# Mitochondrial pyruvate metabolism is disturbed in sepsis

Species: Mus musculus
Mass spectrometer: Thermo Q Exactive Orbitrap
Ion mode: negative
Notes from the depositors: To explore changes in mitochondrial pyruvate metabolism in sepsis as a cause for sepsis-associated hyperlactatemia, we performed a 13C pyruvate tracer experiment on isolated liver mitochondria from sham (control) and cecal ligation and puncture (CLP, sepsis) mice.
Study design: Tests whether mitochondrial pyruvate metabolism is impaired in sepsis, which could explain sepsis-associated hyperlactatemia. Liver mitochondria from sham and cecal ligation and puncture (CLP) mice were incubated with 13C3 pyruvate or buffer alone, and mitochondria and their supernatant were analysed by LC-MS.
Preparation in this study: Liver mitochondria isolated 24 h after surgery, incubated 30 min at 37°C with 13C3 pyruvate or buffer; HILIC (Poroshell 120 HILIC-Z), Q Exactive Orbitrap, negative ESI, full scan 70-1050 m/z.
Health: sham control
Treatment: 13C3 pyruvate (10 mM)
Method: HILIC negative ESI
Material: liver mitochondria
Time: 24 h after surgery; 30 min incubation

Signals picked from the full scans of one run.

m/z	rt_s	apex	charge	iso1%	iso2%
115.921	1198	2.1e7	-	-	-
87.045	1200	2.1e7	-	-	-
115.921	1206	2.2e7	-	-	-
87.045	1210	2.1e7	-	-	-
115.921	1213	2.3e7	-	-	-
115.921	1215	2.8e7	-	-	-
87.045	1215	2.2e7	-	-	-
212.075	1217	2.0e7	-	-	-
115.921	1221	2.3e7	-	-	-
87.045	1222	2.0e7	-	-	-
87.045	1228	2.2e7	-	-	-
115.921	1231	2.7e7	-	-	-
212.074	1233	1.6e7	-	-	-
87.045	1233	2.3e7	-	-	-
159.102	1235	5.7e7	-	-	-
159.102	1239	8.4e7	-	-	-
87.045	1240	2.5e7	-	-	-
115.921	1240	2.4e7	-	-	-
159.102	1241	8.8e7	-	-	-
159.102	1246	1.2e8	1	10	-
115.921	1247	2.5e7	-	-	-
159.102	1248	1.3e8	1	9	1
87.045	1248	2.6e7	-	-	-
115.921	1253	2.5e7	-	-	-
87.045	1254	2.6e7	-	-	-
87.045	1257	2.5e7	-	-	-
87.045	1259	2.3e7	-	-	-
115.921	1259	2.2e7	-	-	-
159.102	1263	5.4e7	-	-	-
212.074	1272	1.9e7	-	-	-
115.921	1272	2.5e7	-	-	-
87.045	1273	2.2e7	-	-	-
157.087	1275	2.1e7	-	-	-
157.087	1278	2.6e7	-	-	-
115.921	1283	3.3e7	-	-	-
157.087	1283	3.2e7	1	9	-
159.102	1286	2.3e7	-	-	-
87.045	1291	2.2e7	-	-	-
87.045	1298	2.3e7	-	-	-
115.921	1303	2.1e7	-	-	-
87.045	1305	2.3e7	-	-	-
212.129	1305	3.1e7	1	12	1
212.075	1310	2.1e7	-	-	-
87.045	1312	2.3e7	-	-	-
115.921	1326	2.3e7	-	-	-
212.075	1331	1.9e7	-	-	-
300.253	1332	4.0e7	1	18	1
212.075	1333	1.9e7	-	-	-
115.921	1336	2.4e7	-	-	-
212.075	1337	1.8e7	-	-	-
87.045	1340	2.2e7	-	-	-
212.075	1340	1.9e7	-	-	-
115.921	1345	3.1e7	-	-	-
87.045	1345	2.3e7	-	-	-
159.102	1345	2.0e7	-	-	-
87.045	1346	2.2e7	-	-	-
115.921	1350	2.8e7	-	-	-
87.045	1350	2.3e7	-	-	-
115.921	1356	2.8e7	-	-	-
87.045	1358	2.3e7	-	-	-
141.092	1363	1.7e7	-	-	-
115.921	1365	2.8e7	-	-	-
87.045	1366	2.4e7	-	-	-
141.092	1366	1.9e7	-	-	-
115.921	1368	2.9e7	-	-	-
214.144	1369	2.0e7	1	12	-
228.123	1379	5.4e7	1	12	1
212.129	1380	6.3e7	-	-	-
115.921	1380	2.8e7	-	-	-
87.045	1380	2.3e7	-	-	-
115.921	1384	2.9e7	-	-	-
128.108	1385	2.0e7	-	-	-
226.144	1387	3.7e8	1	13	1
115.921	1387	2.9e7	-	-	-
128.108	1388	2.2e7	1	8	-
130.944	1388	1.5e7	-	-	-
115.921	1389	2.9e7	-	-	-
254.139	1393	3.6e7	1	14	1
115.921	1398	2.7e7	-	-	-
87.045	1398	2.2e7	-	-	-
87.045	1400	2.1e7	-	-	-
87.045	1402	2.2e7	-	-	-
115.921	1407	3.0e7	-	-	-
211.133	1408	2.0e7	1	13	-
87.045	1413	2.3e7	-	-	-
87.045	1417	2.1e7	-	-	-
115.921	1427	2.5e7	-	-	-
87.045	1429	2.1e7	-	-	-
87.045	1431	2.2e7	-	-	-
300.253	1431	2.0e7	1	19	-
242.139	1439	4.0e8	-	-	-
243.142	1441	5.7e7	1	5	-
485.286	1441	1.6e7	1	26	5
170.155	1441	1.6e7	1	11	-
115.921	1445	2.4e7	-	-	-
284.258	1445	3.9e7	-	-	-
294.169	1445	1.6e7	1	17	-
73.029	1452	2.4e7	-	-	-
115.921	1453	2.9e7	-	-	-
87.045	1453	2.2e7	-	-	-
73.029	1453	4.8e7	-	-	-
115.921	1456	3.0e7	-	-	-
130.944	1456	1.7e7	1	1	-
73.029	1457	7.5e7	-	-	-
226.144	1459	7.9e8	-	-	-
453.295	1461	1.1e8	1	27	4
227.147	1461	1.1e8	-	-	-
73.029	1461	7.7e7	-	-	-
170.118	1461	5.0e7	-	-	-
115.921	1461	3.0e7	-	-	-
73.029	1465	6.6e7	-	-	-
87.045	1465	2.3e7	-	-	-
115.921	1465	2.7e7	-	-	-
212.074	1466	2.6e7	-	-	-
87.045	1469	2.2e7	-	-	-
156.103	1476	2.5e7	-	-	-
156.103	1478	4.3e7	-	-	-
115.921	1478	2.7e7	-	-	-
87.045	1487	2.2e7	-	-	-
141.092	1488	2.5e7	-	-	-
229.144	1488	2.1e7	1	14	-
156.103	1489	8.7e7	1	9	-
87.045	1490	2.2e7	-	-	-
156.103	1490	8.8e7	-	-	-
311.196	1490	1.6e7	1	17	-
115.921	1492	2.7e7	-	-	-
298.201	1492	2.5e7	1	17	1
87.045	1492	2.2e7	-	-	-
156.103	1492	8.1e7	-	-	-
141.092	1495	3.8e7	1	9	-
141.092	1496	3.8e7	1	9	-
280.190	1500	4.4e7	1	17	1
141.092	1500	3.0e7	-	-	-
210.149	1500	1.8e7	-	-	-
87.045	1503	2.1e7	-	-	-
256.154	1505	2.1e7	1	14	-
115.921	1505	2.8e7	-	-	-
312.216	1518	3.4e7	1	18	1
87.045	1519	2.1e7	-	-	-
240.160	1523	5.7e7	1	15	1
87.045	1523	3.0e7	-	-	-
282.206	1547	2.1e7	1	17	1
115.921	1556	2.8e7	-	-	-
223.028	1556	1.7e7	-	-	-
239.059	1558	5.7e7	-	-	-
87.045	1558	2.1e7	-	-	-
115.921	1565	2.9e7	-	-	-
385.269	1566	1.9e7	1	21	-
198.186	1575	2.5e7	1	14	-
115.921	1576	3.0e7	-	-	-
130.944	1576	1.6e7	-	-	-
87.045	1581	2.0e7	-	-	-
141.017	1583	3.0e7	-	-	-
141.017	1587	5.8e7	-	-	-
87.045	1589	2.2e7	-	-	-
115.921	1591	3.8e7	-	-	-
210.149	1592	2.1e7	1	13	-
130.944	1592	2.1e7	-	-	-
115.921	1592	4.0e7	-	-	-
342.226	1592	3.8e7	1	19	-
282.206	1592	2.2e7	1	18	1
141.017	1593	7.3e7	1	5	1
87.045	1593	2.2e7	-	-	-
353.242	1596	1.6e7	1	20	-
115.921	1597	3.7e7	-	-	-
280.190	1597	4.5e7	1	17	1
348.263	1600	2.7e7	-	-	-
87.045	1601	2.1e7	-	-	-
141.017	1604	4.7e7	-	-	-
115.921	1607	3.8e7	-	-	-
87.045	1607	2.2e7	-	-	-
341.242	1609	1.9e7	1	20	2
115.921	1611	3.8e7	-	-	-
141.017	1614	3.7e7	-	-	-
115.921	1614	3.7e7	-	-	-
115.921	1616	3.0e7	-	-	-
367.258	1619	1.8e8	1	22	2
87.045	1621	2.4e7	-	-	-
141.017	1622	3.4e7	-	-	-
399.321	1624	1.8e7	1	25	3
115.921	1630	3.2e7	-	-	-
326.304	1631	8.7e7	1	21	2
115.921	1631	3.5e7	-	-	-
141.017	1631	3.0e7	-	-	-
230.175	1636	2.6e7	1	13	-
141.017	1637	3.0e7	-	-	-
212.074	1638	3.7e7	-	-	-
87.045	1646	2.1e7	-	-	-
115.921	1647	3.6e7	-	-	-
130.944	1651	1.7e7	-	-	-
115.921	1654	3.0e7	-	-	-
369.274	1655	2.5e7	1	22	2
87.045	1659	2.3e7	-	-	-
115.921	1661	2.9e7	-	-	-
282.206	1662	4.9e7	1	18	1
141.017	1662	2.2e7	-	-	-
326.304	1662	4.6e7	1	21	2
115.921	1669	2.8e7	-	-	-
399.321	1680	3.2e7	1	24	-
115.921	1686	3.1e7	-	-	-
282.206	1689	4.7e7	1	17	-
130.944	1689	1.5e7	-	-	-
342.226	1690	1.6e7	-	-	-
344.242	1693	2.7e7	1	20	-
284.222	1693	4.1e7	1	18	1
87.045	1693	2.0e7	-	-	-
142.123	1693	1.7e7	1	9	-
115.921	1694	2.6e7	-	-	-
115.921	1699	2.7e7	-	-	-
87.045	1699	2.0e7	-	-	-
115.921	1701	3.0e7	-	-	-
115.921	1706	2.6e7	-	-	-
115.921	1711	2.6e7	-	-	-
326.232	1716	7.4e7	1	19	-
115.921	1717	2.6e7	-	-	-
115.921	1719	2.8e7	-	-	-
265.147	1722	1.6e8	1	13	4
115.921	1722	2.8e7	-	-	-
87.045	1723	2.1e7	-	-	-
115.921	1735	2.5e7	-	-	-
87.045	1738	2.1e7	-	-	-
212.074	1741	4.7e7	-	-	-
115.920	1746	2.6e7	-	-	-
309.172	1748	7.4e7	1	15	1
115.921	1749	2.9e7	-	-	-
130.944	1749	1.6e7	-	-	-
115.920	1750	2.4e7	-	-	-
87.045	1751	2.0e7	-	-	-
130.944	1753	1.5e7	-	-	-
223.170	1759	5.9e7	1	15	1
353.198	1759	5.1e7	1	17	4
115.920	1759	2.9e7	-	-	-
130.944	1761	1.8e7	-	-	-
87.045	1761	2.0e7	-	-	-
115.921	1763	3.2e7	-	-	-
311.167	1763	3.2e7	1	18	4
115.921	1764	2.9e7	-	-	-
212.074	1765	5.0e7	-	-	-
130.944	1765	1.6e7	-	-	-
397.225	1766	3.0e7	1	19	4
130.944	1769	1.6e7	-	-	-
130.944	1774	1.6e7	-	-	-
619.288	1775	2.1e7	1	32	6
115.921	1778	3.3e7	-	-	-
130.944	1778	1.9e7	-	-	-
293.178	1779	3.0e7	1	15	5
325.182	1789	2.3e7	-	-	-
130.944	1789	1.7e7	1	1	-
115.921	1789	3.2e7	-	-	-
212.074	1792	5.4e7	-	-	-
344.242	1793	3.1e7	1	19	4
87.045	1793	1.9e7	-	-	-
130.944	1793	1.9e7	-	-	-
115.921	1793	3.5e7	-	-	-
87.045	1795	1.9e7	-	-	-
115.921	1797	2.9e7	-	-	-
212.074	1800	5.4e7	-	-	-
225.185	1801	2.1e7	1	16	-
130.944	1809	1.8e7	1	1	-
115.921	1810	3.1e7	-	-	-
87.045	1810	1.9e7	-	-	-
400.305	1814	2.7e7	1	24	3
115.921	1816	2.9e7	-	-	-
251.201	1822	1.8e7	1	18	-
115.921	1826	3.0e7	-	-	-
115.921	1831	2.8e7	-	-	-
87.045	1831	1.9e7	-	-	-
254.370	1836	5.2e7	1	15	1
227.201	1838	2.1e7	-	-	-
227.201	1841	3.4e7	1	15	1
130.944	1842	1.9e7	-	-	-
87.045	1843	1.7e7	-	-	-
115.921	1845	3.4e7	-	-	-
130.944	1845	1.9e7	1	1	-
301.215	1846	3.4e7	1	21	2
599.319	1847	3.5e7	1	28	-
277.216	1853	2.9e7	-	-	-
115.921	1853	3.4e7	-	-	-
212.074	1857	6.4e7	-	-	-
130.944	1860	1.9e7	-	-	-
253.216	1861	7.4e7	1	18	1
115.921	1862	3.1e7	-	-	-
253.216	1864	7.6e7	-	-	-
115.921	1864	3.5e7	-	-	-
212.074	1864	6.5e7	-	-	-
212.074	1870	6.5e7	-	-	-
327.231	1871	3.1e8	1	24	3
115.921	1872	4.1e7	-	-	-
427.389	1873	1.8e7	1	26	4
115.921	1873	4.6e7	-	-	-
304.234	1877	4.1e7	-	-	-
303.231	1880	4.1e8	1	22	-
130.944	1880	2.6e7	-	-	-
279.231	1881	1.7e8	-	-	-
115.921	1884	5.0e7	-	-	-
130.944	1884	2.9e7	-	-	-
100.933	1885	1.8e7	-	-	-
279.231	1885	6.1e8	1	20	2
819.515	1886	1.9e7	-	-	-
115.921	1890	5.0e7	-	-	-
130.944	1890	2.6e7	-	-	-
115.921	1893	4.4e7	-	-	-
130.944	1893	2.6e7	-	-	-
212.074	1895	6.5e7	-	-	-
130.944	1898	2.8e7	-	-	-
438.357	1898	3.0e7	1	26	-
212.074	1899	6.7e7	-	-	-
255.232	1905	5.4e7	-	-	-
256.235	1906	1.9e7	-	-	-
130.944	1906	2.2e7	-	-	-
212.074	1909	6.7e7	-	-	-
329.246	1909	1.9e7	1	23	-
115.921	1909	4.5e7	-	-	-
212.074	1912	7.1e7	-	-	-
130.944	1913	2.5e7	1	1	-
255.232	1913	1.2e9	1	18	1
305.247	1913	7.6e7	1	20	2
511.472	1914	4.2e7	1	32	6
130.944	1915	2.5e7	-	-	-
255.232	1920	1.1e9	-	-	-
212.074	1920	7.3e7	-	-	-
115.921	1920	4.7e7	-	-	-
130.944	1920	2.4e7	-	-	-
281.247	1923	1.8e7	-	-	-
282.250	1928	3.9e7	-	-	-
391.286	1928	2.6e7	-	-	-
281.247	1930	4.0e8	-	-	-
130.944	1931	2.6e7	1	1	-
281.247	1933	4.4e8	1	20	-
212.074	1935	7.5e7	-	-	-
115.921	1935	4.3e7	-	-	-
130.944	1938	2.4e7	-	-	-
212.074	1939	7.1e7	-	-	-
115.921	1945	3.2e7	-	-	-
465.303	1945	2.0e7	1	28	4
130.944	1948	2.0e7	-	-	-
115.921	1951	3.5e7	-	-	-
87.045	1953	1.6e7	-	-	-
307.262	1957	1.7e7	1	23	2
212.074	1960	7.1e7	-	-	-
115.921	1960	3.4e7	-	-	-
885.545	1963	3.3e7	1	50	-
115.921	1963	3.2e7	-	-	-
130.944	1968	1.9e7	-	-	-
87.045	1968	1.7e7	-	-	-
212.074	1969	7.1e7	-	-	-
115.921	1971	3.5e7	-	-	-
130.944	1976	1.9e7	-	-	-
87.045	1979	1.6e7	-	-	-
212.074	1982	7.4e7	-	-	-
130.944	1984	1.9e7	-	-	-
604.461	1984	1.6e7	1	35	7
115.921	1985	3.5e7	-	-	-
283.263	1991	4.4e7	1	19	-
130.944	1996	2.1e7	-	-	-
283.263	1996	2.9e8	1	20	-
115.921	1998	3.7e7	-	-	-
283.263	2000	3.9e8	1	20	-
574.450	2001	2.1e7	1	35	4
283.263	2002	3.9e8	-	-	-
115.921	2003	3.2e7	-	-	-
283.263	2006	3.7e8	1	20	-
130.944	2006	1.9e7	-	-	-
115.921	2008	3.4e7	-	-	-
212.074	2011	7.9e7	1	11	-
115.921	2011	2.9e7	-	-	-
87.045	2011	1.7e7	-	-	-
130.944	2011	1.6e7	-	-	-
115.921	2013	2.9e7	-	-	-
212.074	2016	7.6e7	-	-	-
865.498	2018	4.1e7	1	53	16
115.921	2019	2.7e7	-	-	-
391.286	2021	2.3e7	-	-	-
212.074	2022	7.7e7	-	-	-
115.921	2022	2.4e7	-	-	-
817.499	2025	4.9e7	1	48	-
87.045	2029	1.5e7	-	-	-
115.921	2030	2.5e7	-	-	-
212.074	2031	7.3e7	-	-	-
115.921	2035	2.3e7	-	-	-
87.045	2037	1.6e7	-	-	-
115.921	2043	2.3e7	-	-	-
87.045	2045	1.6e7	-	-	-
87.045	2048	1.6e7	-	-	-
212.074	2050	6.7e7	-	-	-
115.921	2050	2.2e7	-	-	-
212.074	2055	6.4e7	-	-	-
212.074	2060	6.1e7	-	-	-
141.017	2060	2.7e7	-	-	-
115.921	2063	2.1e7	-	-	-
115.921	2064	1.8e7	-	-	-
141.017	2068	5.6e7	-	-	-
115.921	2070	2.2e7	-	-	-
141.017	2074	1.1e8	-	-	-
141.017	2077	1.3e8	-	-	-
115.921	2078	1.8e7	-	-	-
212.074	2082	4.6e7	-	-	-
305.021	2082	2.6e7	-	-	-
223.019	2082	2.4e7	1	7	1
141.017	2083	1.4e8	1	0	-
